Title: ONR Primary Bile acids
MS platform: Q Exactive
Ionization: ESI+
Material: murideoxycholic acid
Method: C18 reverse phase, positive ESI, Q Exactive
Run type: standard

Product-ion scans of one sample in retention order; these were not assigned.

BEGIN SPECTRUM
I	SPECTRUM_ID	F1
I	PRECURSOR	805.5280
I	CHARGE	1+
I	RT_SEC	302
Peak,m/z,height
1,395.2245,13
2,413.2361,77
3,414.2390,7
4,431.2467,100
5,432.2507,11
6,449.2574,97
7,450.2607,11
8,467.2680,12
9,805.5283,7
END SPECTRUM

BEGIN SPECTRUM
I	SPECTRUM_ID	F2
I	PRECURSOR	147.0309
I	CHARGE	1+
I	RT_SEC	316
Peak,m/z,height
1,64.9276,14
2,97.0078,6
3,122.0191,11
4,123.9644,76
5,124.0150,100
6,142.0257,21
END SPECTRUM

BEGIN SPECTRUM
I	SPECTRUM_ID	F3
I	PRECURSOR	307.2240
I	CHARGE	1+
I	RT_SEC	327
Peak,m/z,height
1,249.1821,74
2,307.2242,100
END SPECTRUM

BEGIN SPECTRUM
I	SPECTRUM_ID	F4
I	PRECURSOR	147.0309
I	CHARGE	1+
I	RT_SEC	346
Peak,m/z,height
1,64.9276,13
2,122.0194,11
3,123.9644,76
4,124.0150,100
5,142.0256,12
END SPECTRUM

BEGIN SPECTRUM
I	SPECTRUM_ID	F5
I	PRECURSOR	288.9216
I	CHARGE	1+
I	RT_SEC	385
Peak,m/z,height
1,89.4630,5
2,90.9767,100
3,107.6800,5
4,220.9346,41
5,242.9064,12
END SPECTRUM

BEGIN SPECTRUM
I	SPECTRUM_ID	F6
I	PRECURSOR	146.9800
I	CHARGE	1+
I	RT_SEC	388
Peak,m/z,height
1,64.9277,15
2,105.9541,8
3,123.9644,100
4,124.0150,66
5,142.0256,9
END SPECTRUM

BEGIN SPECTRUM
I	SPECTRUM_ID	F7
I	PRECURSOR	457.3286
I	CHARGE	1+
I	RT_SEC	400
Peak,m/z,height
1,87.8899,3
2,91.9215,3
3,222.0730,3
4,342.6822,3
5,353.8994,3
6,378.8173,3
7,457.3297,100
END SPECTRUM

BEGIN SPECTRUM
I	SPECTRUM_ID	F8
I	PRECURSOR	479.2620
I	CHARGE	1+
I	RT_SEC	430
Peak,m/z,height
1,58.9870,7
2,80.9479,7
3,88.9441,7
4,121.1036,7
5,133.9008,7
6,156.0543,45
7,157.0624,8
8,188.0450,9
9,189.0524,34
10,350.1546,9
11,367.1379,18
12,405.8185,8
13,470.1666,9
14,479.2613,100
END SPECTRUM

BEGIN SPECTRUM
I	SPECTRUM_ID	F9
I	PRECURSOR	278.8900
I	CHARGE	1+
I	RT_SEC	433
Peak,m/z,height
1,64.9776,12
2,80.9480,100
3,104.1283,7
END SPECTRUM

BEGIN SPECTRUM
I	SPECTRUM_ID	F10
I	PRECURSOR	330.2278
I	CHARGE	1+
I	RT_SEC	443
Peak,m/z,height
1,153.0035,13
2,155.0194,16
3,171.0142,100
4,223.1184,15
5,239.1130,37
6,307.2118,21
7,308.2146,5
END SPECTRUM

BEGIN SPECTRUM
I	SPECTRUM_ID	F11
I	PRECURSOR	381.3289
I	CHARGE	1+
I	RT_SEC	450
Peak,m/z,height
1,54.0476,6
2,85.0976,6
3,129.0477,12
4,145.0432,24
5,174.8315,5
6,212.0469,6
7,312.9790,6
8,365.3025,7
9,381.3300,100
END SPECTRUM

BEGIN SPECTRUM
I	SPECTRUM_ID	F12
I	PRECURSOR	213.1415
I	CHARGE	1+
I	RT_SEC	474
Peak,m/z,height
1,90.9032,7
2,131.9297,25
3,141.0001,6
4,145.0428,6
5,148.9431,14
6,148.9684,10
7,149.9404,100
8,167.9503,8
9,172.9564,7
10,213.1420,17
END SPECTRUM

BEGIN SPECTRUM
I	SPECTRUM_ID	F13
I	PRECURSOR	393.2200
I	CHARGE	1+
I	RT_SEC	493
Peak,m/z,height
1,80.9483,6
2,84.0140,5
3,95.0238,5
4,121.8882,5
5,189.9162,5
6,307.1354,12
7,309.1507,12
8,311.1652,18
9,327.1614,10
10,329.1774,100
11,347.1890,64
12,365.1977,7
END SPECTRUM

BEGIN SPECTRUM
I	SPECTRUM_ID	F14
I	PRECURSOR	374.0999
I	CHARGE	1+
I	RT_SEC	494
Peak,m/z,height
1,73.0470,17
2,91.0574,100
3,92.0570,17
4,93.0541,24
5,270.9753,6
6,271.9757,4
7,286.0101,6
8,287.0071,39
9,288.0085,7
10,305.0168,7
11,357.0690,21
12,358.0674,14
END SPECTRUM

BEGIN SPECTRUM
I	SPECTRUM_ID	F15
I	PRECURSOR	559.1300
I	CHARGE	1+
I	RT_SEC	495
Peak,m/z,height
1,194.0328,2
2,447.4751,2
3,489.7601,2
4,536.9713,2
5,559.1318,100
END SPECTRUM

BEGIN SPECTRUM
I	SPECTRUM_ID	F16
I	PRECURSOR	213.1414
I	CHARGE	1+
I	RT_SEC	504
Peak,m/z,height
1,88.0759,6
2,90.9033,9
3,131.9300,26
4,145.0430,9
5,148.9439,8
6,149.9405,100
7,167.9516,11
8,172.9567,7
9,213.1423,25
END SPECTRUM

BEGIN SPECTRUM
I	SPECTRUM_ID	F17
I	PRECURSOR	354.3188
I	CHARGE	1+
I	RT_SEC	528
Peak,m/z,height
1,73.0472,21
2,75.0263,8
3,77.0051,5
4,79.0212,37
5,91.0574,100
6,93.0365,21
7,95.0160,45
8,117.0730,23
9,131.0891,20
10,132.9869,8
11,268.9791,7
12,285.0091,47
13,313.2936,6
14,331.3017,10
END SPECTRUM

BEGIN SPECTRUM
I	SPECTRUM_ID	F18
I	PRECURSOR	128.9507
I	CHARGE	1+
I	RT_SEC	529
Peak,m/z,height
1,55.9349,5
2,59.9307,10
3,70.0654,4
4,72.9375,5
5,85.0070,13
6,86.0065,100
7,88.0757,6
8,95.0118,17
9,98.0136,4
10,111.9684,26
11,112.9668,6
12,118.9674,9
13,124.9528,5
END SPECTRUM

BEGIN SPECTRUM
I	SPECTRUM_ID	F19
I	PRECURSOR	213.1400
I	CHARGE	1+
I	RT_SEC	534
Peak,m/z,height
1,88.0759,9
2,90.9033,9
3,129.0480,10
4,131.9299,33
5,145.0428,10
6,149.9406,100
7,167.9509,8
8,172.9564,9
9,195.1314,4
10,213.1421,54
END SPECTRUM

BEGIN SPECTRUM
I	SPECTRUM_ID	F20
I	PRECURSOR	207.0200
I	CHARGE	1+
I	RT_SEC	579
Peak,m/z,height
1,115.9642,100
2,116.9719,5
3,133.9747,52
4,156.9910,5
5,165.9911,8
6,184.0016,15
END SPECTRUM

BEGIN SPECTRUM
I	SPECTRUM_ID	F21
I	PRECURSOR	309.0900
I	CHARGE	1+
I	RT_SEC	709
Peak,m/z,height
1,83.0857,5
2,90.9767,37
3,186.9919,4
4,227.0356,12
5,228.0196,14
6,229.0147,15
7,268.0616,100
8,269.0642,5
9,309.0890,11
END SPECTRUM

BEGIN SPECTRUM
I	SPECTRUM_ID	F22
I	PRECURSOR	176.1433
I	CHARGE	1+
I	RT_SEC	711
Peak,m/z,height
1,94.8996,15
2,118.9673,4
3,135.9264,25
4,153.9370,100
5,153.9801,27
6,171.9472,22
7,176.1428,33
END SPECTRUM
